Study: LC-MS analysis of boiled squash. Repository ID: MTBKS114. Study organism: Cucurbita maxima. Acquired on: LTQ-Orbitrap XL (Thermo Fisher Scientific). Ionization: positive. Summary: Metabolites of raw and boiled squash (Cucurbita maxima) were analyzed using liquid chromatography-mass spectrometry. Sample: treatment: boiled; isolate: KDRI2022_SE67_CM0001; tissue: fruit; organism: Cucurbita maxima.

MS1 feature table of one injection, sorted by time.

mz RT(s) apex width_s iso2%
380.041 2327 6.1e4 67 -
551.351 2330 1.9e5 625 -
327.008 2330 1.1e5 18 98
235.174 2333 2.2e5 52 -
235.172 2335 9.7e4 16 -
479.337 2342 1.0e5 11 -
378.042 2345 1.0e5 8 -
376.027 2347 5.6e4 29 -
696.417 2351 1.6e5 11 -
679.390 2351 8.4e4 10 -
701.372 2353 2.0e5 11 6
235.175 2353 2.0e5 21 -
355.284 2353 6.9e4 11 -
599.409 2355 6.7e4 23 -
376.028 2356 6.4e4 50 -
540.306 2358 1.2e5 11 -
409.285 2359 5.5e4 8 -
740.523 2359 5.5e4 271 -
297.112 2366 8.5e4 16 -
376.046 2366 8.3e4 47 -
209.190 2377 6.6e4 23 -
275.200 2379 5.6e4 13 -
235.176 2381 1.3e5 8 -
235.169 2381 8.1e4 41 -
739.510 2382 7.1e4 204 -
235.192 2387 7.2e4 52 -
376.046 2400 8.2e4 49 -
315.253 2403 1.3e5 10 -
297.242 2403 9.3e4 10 7
378.042 2405 1.3e5 21 -
1102.820 2408 4.6e5 13 -
1102.569 2408 3.9e5 11 -
1103.321 2408 2.9e5 11 -
1469.423 2408 1.5e5 13 -
1102.319 2408 1.4e5 13 -
376.027 2411 6.6e4 58 -
235.175 2413 2.6e5 39 -
235.186 2413 2.1e5 21 -
310.235 2416 1.1e5 13 -
541.615 2421 2.1e5 736 -
500.275 2423 1.3e5 13 -
383.259 2423 5.6e4 44 -
343.266 2426 1.3e5 47 -
235.193 2428 6.9e4 7 -
235.192 2428 6.6e4 60 -
235.169 2433 7.9e4 23 -
235.175 2447 2.0e5 31 -
537.303 2447 1.6e5 11 -
532.348 2447 1.4e5 11 -
353.269 2447 1.0e5 11 -
380.041 2447 6.7e4 112 -
497.311 2449 1.1e5 11 -
376.030 2449 6.2e4 18 -
194.118 2452 2.8e5 11 -
235.185 2452 2.6e5 36 -
378.044 2452 1.2e5 15 -
703.510 2454 5.5e4 357 -
235.170 2470 7.6e4 20 -
235.190 2475 8.6e4 35 -
332.279 2478 1.9e5 11 -
354.261 2480 2.8e5 11 -
353.269 2483 1.4e5 11 -
537.303 2485 2.1e5 10 -
310.235 2485 1.8e5 13 -
288.253 2485 1.8e5 13 -
532.348 2485 1.4e5 10 -
398.287 2488 1.3e5 13 -
376.306 2488 8.6e4 11 -
542.322 2489 7.1e4 13 -
244.227 2491 5.9e4 11 -
235.174 2497 2.2e5 27 -
376.026 2497 5.7e4 35 -
235.169 2499 8.2e4 43 -
358.368 2502 8.3e4 10 -
599.409 2504 1.7e5 19 -
376.048 2515 7.0e4 29 -
498.319 2520 9.8e4 15 -
534.936 2523 9.5e4 23 -
822.409 2528 5.9e4 310 -
780.543 2530 1.7e5 162 -
800.520 2530 1.3e5 164 -
235.176 2533 2.3e5 19 -
376.046 2533 7.6e4 11 -
235.192 2534 8.9e4 27 -
376.027 2534 5.5e4 66 -
341.251 2536 8.6e4 365 -
381.243 2538 1.0e5 365 -
507.269 2538 6.3e4 32 -
181.122 2538 5.9e4 13 -
542.322 2541 2.0e5 13 -
485.287 2542 1.3e5 30 -
467.277 2542 6.7e4 30 -
1128.614 2542 5.9e4 13 18
476.275 2547 2.4e5 13 -
378.044 2547 1.4e5 18 -
907.579 2549 8.5e4 10 -
801.524 2560 6.9e4 151 -
573.488 2562 1.2e5 633 -
378.042 2563 9.8e4 6 -
551.853 2565 1.2e5 621 -
235.175 2568 1.8e5 22 -
235.192 2570 8.7e4 38 -
535.271 2570 6.4e4 22 -
235.170 2571 9.7e4 82 -
480.308 2573 3.0e5 13 -
235.176 2573 2.3e5 17 -
376.028 2573 6.5e4 27 -
685.480 2574 2.1e5 541 -
764.544 2576 1.1e5 243 -
770.503 2577 5.7e4 159 -
686.484 2581 9.7e4 446 -
769.499 2582 1.2e5 186 -
235.189 2584 7.0e4 19 -
235.176 2585 2.6e5 10 -
575.503 2585 1.8e5 474 -
235.169 2585 9.8e4 27 -
683.465 2597 6.8e4 271 -
702.507 2598 1.3e5 388 -
235.175 2602 2.3e5 65 -
539.319 2602 2.0e5 11 -
534.364 2602 1.5e5 11 -
499.326 2602 1.3e5 11 -
355.284 2603 9.4e4 11 -
541.949 2603 6.3e4 250 -
235.185 2611 2.9e5 37 -
747.517 2611 1.7e5 441 -
235.170 2611 9.7e4 13 -
576.507 2614 7.1e4 346 -
715.510 2618 6.8e4 156 -
376.027 2618 6.2e4 49 -
638.439 2619 8.6e4 27 -
714.507 2624 1.6e5 155 -
235.191 2627 8.2e4 10 -
360.362 2629 7.4e4 10 -
376.048 2630 7.7e4 48 -
534.936 2630 6.9e4 11 -
376.028 2630 6.3e4 41 -
496.257 2637 7.6e4 70 -
775.536 2638 2.6e5 62 -
1279.709 2638 1.2e5 60 -
539.319 2641 2.0e5 13 -
534.364 2641 1.4e5 11 -
355.284 2641 8.5e4 11 -
962.580 2643 7.4e4 67 -
335.258 2645 1.3e5 65 -
488.271 2645 1.1e5 70 -
376.029 2645 7.1e4 6 -
1280.211 2645 6.7e4 57 -
776.539 2648 1.2e5 60 -
1278.706 2648 1.1e5 62 -
937.589 2648 7.3e4 54 18
595.472 2649 1.1e5 68 -
235.169 2649 7.2e4 37 -
654.509 2649 6.5e4 62 -
757.525 2653 9.7e4 63 -
961.577 2654 3.1e5 68 -
312.362 2654 5.9e4 13 -
975.544 2656 7.3e4 68 -
235.169 2657 1.0e5 39 -
761.589 2657 6.2e4 412 -
279.232 2662 6.4e4 16 -
496.340 2667 3.1e5 19 -
786.601 2667 1.2e5 437 -
378.023 2667 5.5e4 34 -
235.192 2671 9.2e4 46 -
376.049 2675 6.0e4 17 -
235.176 2676 3.1e5 8 -
378.043 2676 2.1e5 6 -
376.045 2676 1.4e5 6 -
376.028 2676 7.5e4 19 -
378.048 2676 6.9e4 20 -
782.591 2676 6.5e4 16 -
236.178 2682 1.8e5 291 -
760.585 2690 1.3e5 467 -
535.271 2692 6.6e4 12 -
534.936 2696 7.6e4 23 -
774.565 2698 6.9e4 85 -
267.172 2698 6.7e4 11 -
235.189 2702 6.8e4 31 -
358.980 2707 1.1e5 17 -
235.176 2709 2.2e5 36 -
1118.723 2715 3.7e5 247 -
235.174 2715 1.8e5 11 -
1120.729 2715 9.7e4 174 -
843.454 2715 9.4e4 49 -
376.027 2716 5.9e4 41 -
378.042 2719 1.1e5 30 -
570.305 2719 1.1e5 59 -
759.541 2724 9.6e4 45 -
777.552 2725 2.4e5 48 -
1119.726 2725 2.2e5 490 -
1103.703 2725 1.4e5 1107 -
597.488 2725 1.3e5 53 -
1361.242 2725 1.3e5 53 -
939.605 2725 1.0e5 50 21
1126.649 2725 1.0e5 50 -
235.191 2725 8.8e4 41 -
578.292 2725 7.6e4 51 -
656.525 2725 7.4e4 54 -
124.087 2725 6.8e4 64 -
